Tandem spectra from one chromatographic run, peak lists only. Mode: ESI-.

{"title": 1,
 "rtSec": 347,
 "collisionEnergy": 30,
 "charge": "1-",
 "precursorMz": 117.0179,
 "peakList": [[57.6461,25],[69.5999,24],[73.0283,100],[85.2755,26],[99.9243,38]]}

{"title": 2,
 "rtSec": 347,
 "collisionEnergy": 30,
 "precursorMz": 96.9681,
 "peakList": [[78.9574,100],[79.9556,7]]}

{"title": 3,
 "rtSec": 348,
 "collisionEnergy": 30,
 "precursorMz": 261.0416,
 "peakList": [[129.0197,26],[130.0165,100],[131.0122,59],[217.0358,16],[218.0310,22],[243.0303,10],[244.0283,10],[261.0425,10]]}

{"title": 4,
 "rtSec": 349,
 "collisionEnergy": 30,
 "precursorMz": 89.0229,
 "peakList": [[59.0124,8],[71.9842,3],[87.0074,4],[89.0232,100]]}

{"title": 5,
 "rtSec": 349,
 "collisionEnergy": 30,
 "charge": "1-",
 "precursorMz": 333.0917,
 "peakList": [[52.9104,15],[60.9206,13],[72.9354,16],[74.0052,43],[88.0388,28],[174.0373,64],[199.1235,17],[211.1243,30],[217.0541,14],[220.2370,16],[245.1106,100]]}

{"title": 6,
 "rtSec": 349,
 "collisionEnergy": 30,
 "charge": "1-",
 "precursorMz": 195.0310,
 "peakList": [[61.0087,9],[89.0034,20],[116.9993,7],[119.0152,3],[130.9909,42],[154.9915,5],[160.8403,100],[190.9990,5],[193.0153,8],[195.0301,9]]}

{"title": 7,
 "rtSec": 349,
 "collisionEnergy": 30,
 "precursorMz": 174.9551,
 "peakList": [[100.0071,7],[101.0036,14],[118.9645,7],[131.0137,3],[145.0284,3],[146.0258,5],[146.9592,100],[160.9758,4]]}

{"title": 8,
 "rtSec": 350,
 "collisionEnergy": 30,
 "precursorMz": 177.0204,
 "peakList": [[78.9574,66],[92.9948,12],[100.0069,11],[101.0036,100],[113.0009,12],[131.0137,6],[141.8674,12],[146.0258,10],[148.9564,3],[158.9246,23],[174.0090,4],[175.0041,18]]}

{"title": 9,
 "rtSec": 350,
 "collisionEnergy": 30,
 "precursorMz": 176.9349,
 "peakList": [[78.9574,61],[92.9944,12],[100.0077,15],[101.0036,100],[113.0010,12],[131.0137,7],[141.8672,10],[146.0254,13],[147.9630,4],[158.9249,21],[174.0068,5],[175.0040,18],[176.9346,28]]}

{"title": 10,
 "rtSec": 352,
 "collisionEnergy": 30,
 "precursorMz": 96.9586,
 "peakList": [[78.9574,62],[79.9556,4],[96.9584,100]]}

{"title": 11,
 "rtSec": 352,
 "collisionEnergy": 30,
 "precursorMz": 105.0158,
 "peakList": [[51.5729,43],[52.9232,44],[64.4824,47],[100.8055,44],[105.0179,100]]}

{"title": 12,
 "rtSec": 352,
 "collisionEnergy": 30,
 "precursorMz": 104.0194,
 "peakList": [[55.2458,72],[55.6590,78],[60.2001,76],[72.0816,97],[72.9916,100]]}

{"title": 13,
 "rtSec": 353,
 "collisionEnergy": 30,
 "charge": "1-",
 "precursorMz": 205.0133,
 "peakList": [[120.9889,4],[125.8718,5],[130.0165,11],[131.0121,18],[157.8621,4],[158.0108,38],[159.0079,100],[164.9977,4],[174.0243,4],[175.0193,5],[176.9725,4]]}

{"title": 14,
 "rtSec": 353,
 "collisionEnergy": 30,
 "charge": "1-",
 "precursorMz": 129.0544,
 "peakList": [[55.1314,47],[58.6061,49],[63.8162,43],[69.9083,50],[71.5121,85],[78.3809,47],[106.0327,47],[129.0546,100]]}

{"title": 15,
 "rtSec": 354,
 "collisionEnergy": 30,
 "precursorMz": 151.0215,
 "peakList": [[63.9116,5],[77.9868,5],[92.8604,5],[104.0196,15],[105.0157,100],[122.9514,12],[130.9909,16]]}

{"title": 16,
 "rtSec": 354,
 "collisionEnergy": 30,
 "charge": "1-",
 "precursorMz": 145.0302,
 "peakList": [[72.9331,13],[87.0244,21],[101.0036,23],[145.0302,100]]}

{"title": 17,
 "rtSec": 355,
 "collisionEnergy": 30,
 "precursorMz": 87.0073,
 "peakList": [[51.4712,32],[54.7003,31],[57.8513,33],[70.8451,63],[87.0074,100]]}

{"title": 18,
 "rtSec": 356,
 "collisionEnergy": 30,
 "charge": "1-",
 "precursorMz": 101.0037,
 "peakList": [[78.6541,31],[101.0036,100]]}

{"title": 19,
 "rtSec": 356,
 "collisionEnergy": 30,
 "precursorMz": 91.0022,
 "peakList": [[53.7583,100],[59.7796,90],[67.5128,94],[72.5049,98]]}

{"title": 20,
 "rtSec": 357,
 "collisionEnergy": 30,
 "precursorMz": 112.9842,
 "peakList": [[68.9942,100],[112.9846,5]]}

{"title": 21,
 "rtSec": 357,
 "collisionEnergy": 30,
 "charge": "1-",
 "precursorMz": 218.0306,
 "peakList": [[59.0124,1],[68.9942,4],[71.0952,3],[83.0487,1],[84.0717,1],[86.0085,2],[87.0051,4],[101.0036,1],[108.1090,1],[112.9848,9],[130.0152,2],[131.0123,2],[135.0056,2],[152.9977,1],[198.9823,2],[200.0194,2],[218.0310,100]]}

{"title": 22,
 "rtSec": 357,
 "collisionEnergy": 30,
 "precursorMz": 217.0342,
 "peakList": [[86.0092,5],[87.0059,3],[112.9837,8],[130.0152,5],[152.9959,4],[163.8180,3],[199.0596,6],[200.0194,3],[217.0355,100]]}

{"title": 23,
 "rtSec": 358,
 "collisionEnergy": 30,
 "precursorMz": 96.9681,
 "peakList": [[78.9574,100],[79.9556,5]]}

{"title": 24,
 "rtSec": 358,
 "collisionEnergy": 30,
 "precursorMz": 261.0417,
 "peakList": [[128.0344,3],[129.0196,22],[130.0165,100],[131.0121,56],[217.0326,15],[218.0310,22],[219.0268,3],[243.0303,10],[244.0289,8],[261.0426,9]]}

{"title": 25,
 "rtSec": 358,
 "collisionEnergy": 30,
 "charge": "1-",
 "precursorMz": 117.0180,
 "peakList": [[73.0283,100],[87.0567,23],[111.1051,26]]}

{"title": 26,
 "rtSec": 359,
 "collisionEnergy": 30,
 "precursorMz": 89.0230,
 "peakList": [[59.0124,6],[60.9915,6],[71.5551,4],[85.4004,3],[89.0233,100]]}

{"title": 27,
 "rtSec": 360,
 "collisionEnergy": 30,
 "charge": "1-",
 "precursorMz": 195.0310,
 "peakList": [[61.0088,17],[88.0075,4],[89.0034,31],[96.9683,4],[116.9984,14],[119.0140,3],[130.9910,59],[160.8403,100],[174.9995,4],[190.9990,12],[193.0156,15],[195.0301,12]]}

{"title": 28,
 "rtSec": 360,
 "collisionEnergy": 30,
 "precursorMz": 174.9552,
 "peakList": [[100.0076,7],[101.0034,12],[118.9646,9],[146.9608,100],[154.9915,3],[160.9758,3],[174.9555,11]]}

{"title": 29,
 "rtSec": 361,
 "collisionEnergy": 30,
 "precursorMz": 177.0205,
 "peakList": [[78.9573,37],[92.9946,10],[100.0077,8],[101.0035,61],[113.0005,8],[131.0137,7],[134.0598,100],[141.8672,5],[146.0254,7],[158.9243,14],[175.0043,11]]}

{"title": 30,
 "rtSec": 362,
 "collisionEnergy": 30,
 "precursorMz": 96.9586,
 "peakList": [[69.9404,3],[78.9574,62],[79.9556,4],[96.9584,100]]}

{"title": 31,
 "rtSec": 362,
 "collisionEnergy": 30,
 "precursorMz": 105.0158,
 "peakList": [[59.0120,70],[72.0863,100],[73.3496,52],[79.1661,50],[96.6179,49],[105.0179,96]]}

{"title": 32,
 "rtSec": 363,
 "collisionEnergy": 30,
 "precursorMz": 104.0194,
 "peakList": [[52.2687,68],[52.9163,60],[53.7658,61],[59.8687,62],[72.9325,100],[81.2570,62]]}

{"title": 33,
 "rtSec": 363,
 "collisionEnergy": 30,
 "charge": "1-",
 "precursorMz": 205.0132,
 "peakList": [[75.0074,4],[101.0036,4],[120.9902,5],[130.0169,10],[131.0121,18],[157.8621,5],[158.0107,37],[159.0081,100],[164.9957,4],[175.0193,7]]}

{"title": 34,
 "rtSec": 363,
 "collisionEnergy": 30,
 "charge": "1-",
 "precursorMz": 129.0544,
 "peakList": [[52.7891,47],[71.5132,100],[80.2521,48],[90.4552,48],[91.8803,49],[104.6300,53],[105.2254,53],[117.0401,47]]}

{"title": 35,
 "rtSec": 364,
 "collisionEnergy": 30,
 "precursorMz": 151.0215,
 "peakList": [[87.8894,5],[89.0033,7],[104.0196,15],[105.0158,100],[122.9514,7],[130.9924,17]]}

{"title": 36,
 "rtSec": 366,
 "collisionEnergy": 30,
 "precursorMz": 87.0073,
 "peakList": [[52.9875,47],[63.6483,39],[87.0074,100]]}

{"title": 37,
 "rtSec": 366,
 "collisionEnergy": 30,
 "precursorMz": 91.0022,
 "peakList": [[51.8944,79],[52.0376,100],[60.9852,87],[63.0030,88],[66.0297,91],[69.0247,67],[73.9515,81],[75.0413,76],[77.0142,76],[91.0061,93]]}

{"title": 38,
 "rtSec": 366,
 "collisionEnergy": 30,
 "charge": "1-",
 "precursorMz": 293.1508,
 "peakList": [[107.0486,17],[130.0856,34],[131.0123,4],[141.1026,16],[187.1086,15],[192.1104,1],[219.0268,2],[232.1346,3],[245.0230,2],[249.1600,2],[250.1703,1],[258.8848,2],[284.3372,1],[293.1503,100]]}

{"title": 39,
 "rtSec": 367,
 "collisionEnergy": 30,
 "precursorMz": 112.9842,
 "peakList": [[68.9943,100],[112.9839,5]]}

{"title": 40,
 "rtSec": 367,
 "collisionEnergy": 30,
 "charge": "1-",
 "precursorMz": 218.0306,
 "peakList": [[68.9942,3],[71.0963,2],[72.8841,1],[86.0085,3],[87.0047,7],[97.0644,1],[112.9850,9],[130.0152,2],[131.0123,2],[132.9886,1],[173.0248,1],[198.9823,2],[200.0194,2],[218.0310,100]]}

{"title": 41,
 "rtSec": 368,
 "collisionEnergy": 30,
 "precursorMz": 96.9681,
 "peakList": [[78.9574,100],[79.9557,5]]}

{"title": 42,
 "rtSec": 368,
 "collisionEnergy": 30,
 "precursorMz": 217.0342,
 "peakList": [[72.9319,3],[86.0085,6],[87.0051,4],[91.0720,2],[97.0644,4],[112.9837,9],[152.9959,4],[168.8741,2],[173.0809,3],[200.0220,2],[217.0325,100]]}

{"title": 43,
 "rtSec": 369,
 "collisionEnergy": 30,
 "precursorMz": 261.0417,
 "peakList": [[129.0197,23],[130.0166,100],[131.0122,59],[217.0327,18],[218.0309,24],[219.0268,4],[243.0302,10],[244.0291,8],[261.0429,12]]}

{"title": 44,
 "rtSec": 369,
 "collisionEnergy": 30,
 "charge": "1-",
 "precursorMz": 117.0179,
 "peakList": [[71.9176,26],[73.0277,100],[86.9744,22],[98.0957,22]]}

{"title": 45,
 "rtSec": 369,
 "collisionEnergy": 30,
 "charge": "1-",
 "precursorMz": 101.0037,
 "peakList": [[72.1054,18],[95.5689,15],[101.0035,100]]}

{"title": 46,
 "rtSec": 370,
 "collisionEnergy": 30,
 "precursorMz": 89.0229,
 "peakList": [[59.0124,4],[60.9915,4],[71.0123,4],[89.0233,100]]}

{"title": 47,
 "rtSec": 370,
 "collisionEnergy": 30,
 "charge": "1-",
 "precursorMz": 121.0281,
 "peakList": [[50.0854,6],[51.7490,6],[70.1796,31],[72.6503,6],[80.7185,5],[86.6850,6],[108.8054,6],[121.0281,100]]}

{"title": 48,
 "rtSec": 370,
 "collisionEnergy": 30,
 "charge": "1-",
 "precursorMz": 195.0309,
 "peakList": [[61.0087,12],[64.0825,3],[89.0033,31],[112.8528,3],[115.0319,3],[116.9981,12],[119.0152,4],[126.9991,3],[130.9911,61],[144.9903,3],[148.9840,5],[152.0347,3],[154.9915,5],[160.8403,100],[190.9990,10],[193.0153,10],[195.0301,9]]}

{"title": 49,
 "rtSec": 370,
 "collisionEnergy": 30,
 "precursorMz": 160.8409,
 "peakList": [[57.0333,6],[59.0124,3],[72.9916,4],[85.0274,2],[87.0074,4],[99.0434,8],[100.0068,3],[101.0035,12],[116.9273,9],[132.9799,8],[140.9962,2],[155.1618,2],[160.8403,100]]}

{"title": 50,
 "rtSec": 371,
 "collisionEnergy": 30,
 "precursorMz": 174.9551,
 "peakList": [[100.0068,5],[101.0036,11],[118.9648,9],[146.9593,100],[154.9915,4],[174.9556,14]]}

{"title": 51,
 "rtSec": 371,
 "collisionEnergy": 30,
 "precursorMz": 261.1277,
 "peakList": [[129.0199,18],[130.0153,73],[131.0123,45],[169.1346,3],[213.1257,4],[217.0330,12],[218.0311,17],[219.0268,2],[243.0305,7],[244.0290,7],[261.1276,100]]}

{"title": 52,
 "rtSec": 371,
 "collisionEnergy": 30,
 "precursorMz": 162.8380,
 "peakList": [[61.9936,2],[72.9349,3],[87.0244,4],[92.0493,6],[92.9947,4],[101.0036,5],[103.0195,5],[118.9905,33],[120.0440,5],[122.9785,2],[133.0309,3],[142.9910,8],[161.0262,3],[162.8379,100]]}

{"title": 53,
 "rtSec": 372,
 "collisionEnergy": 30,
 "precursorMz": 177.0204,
 "peakList": [[62.9873,5],[78.9574,72],[92.9946,23],[100.0077,13],[101.0035,100],[102.0075,4],[113.0006,18],[131.0151,9],[141.8672,15],[146.0258,9],[158.9242,34],[175.0034,22]]}

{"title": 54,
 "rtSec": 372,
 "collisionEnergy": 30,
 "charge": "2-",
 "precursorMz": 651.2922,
 "peakList": [[96.0073,20],[127.0494,5],[128.0345,100],[146.0442,27],[184.0726,8],[208.1076,8],[209.0933,11],[226.1188,32],[297.1563,28],[319.1391,8],[337.1510,21],[341.1845,6],[355.1632,20],[375.1615,6],[453.1605,17],[453.2881,7],[483.2562,9],[510.3083,18],[512.7552,7],[528.3115,20],[572.3354,18],[996.4947,5]]}

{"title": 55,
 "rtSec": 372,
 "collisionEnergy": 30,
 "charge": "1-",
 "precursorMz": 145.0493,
 "peakList": [[54.7817,50],[58.5338,51],[62.1917,58],[62.3129,58],[71.3603,99],[87.0244,62],[101.0594,100],[101.3453,66]]}

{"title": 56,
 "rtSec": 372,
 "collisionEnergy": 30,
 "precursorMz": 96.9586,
 "peakList": [[78.9574,61],[79.9557,4],[96.9584,100]]}

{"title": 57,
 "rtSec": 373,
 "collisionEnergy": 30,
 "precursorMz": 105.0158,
 "peakList": [[54.7867,67],[59.7972,62],[61.8365,75],[72.0555,100],[76.1050,65]]}

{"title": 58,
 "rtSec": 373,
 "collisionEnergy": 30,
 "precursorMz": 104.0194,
 "peakList": [[58.1273,54],[66.9507,51],[71.2433,100],[88.9166,47],[101.0363,49]]}

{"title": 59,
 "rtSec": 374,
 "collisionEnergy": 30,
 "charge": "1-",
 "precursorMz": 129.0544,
 "peakList": [[50.2033,34],[54.1424,37],[71.5127,86],[129.0546,100]]}

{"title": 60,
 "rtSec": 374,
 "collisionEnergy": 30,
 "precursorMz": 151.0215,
 "peakList": [[63.9334,6],[89.0041,8],[95.8576,8],[104.0196,17],[105.0158,100],[124.0619,7],[130.9924,13]]}

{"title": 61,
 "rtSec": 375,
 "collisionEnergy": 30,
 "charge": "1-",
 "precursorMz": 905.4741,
 "peakList": [[127.0494,4],[128.0344,4],[180.0765,4],[198.0879,22],[202.1206,3],[216.0656,4],[292.1669,10],[386.2427,5],[426.2405,4],[453.2790,5],[497.2774,100],[498.2786,12],[515.2867,10],[606.2817,3],[612.2997,11],[905.4722,22]]}

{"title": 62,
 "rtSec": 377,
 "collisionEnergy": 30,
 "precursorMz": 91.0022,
 "peakList": [[59.8898,55],[72.5037,100],[75.5121,57],[80.7970,59],[87.1331,68],[88.7847,58]]}

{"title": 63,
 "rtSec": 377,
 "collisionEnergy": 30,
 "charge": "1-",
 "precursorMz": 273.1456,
 "peakList": [[58.0282,5],[87.0074,5],[125.0707,26],[127.0493,32],[128.0344,4],[143.0818,11],[145.0599,100],[146.0643,4],[169.0614,27],[187.0722,61],[189.0141,3],[273.1466,27]]}

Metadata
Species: Homo sapiens
Acquired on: Agilent 6545 QTOF
Run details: strain: MDA-MB-231; material: breast cancer cells; genotype: KDM2B knockdown (shKDM2B); extract: 80% methanol; chromatography: Reversed phase; Agilent InfityLab Poroshell 120 SB-C18 (100 x 2.1mm, 2.7um)
Title: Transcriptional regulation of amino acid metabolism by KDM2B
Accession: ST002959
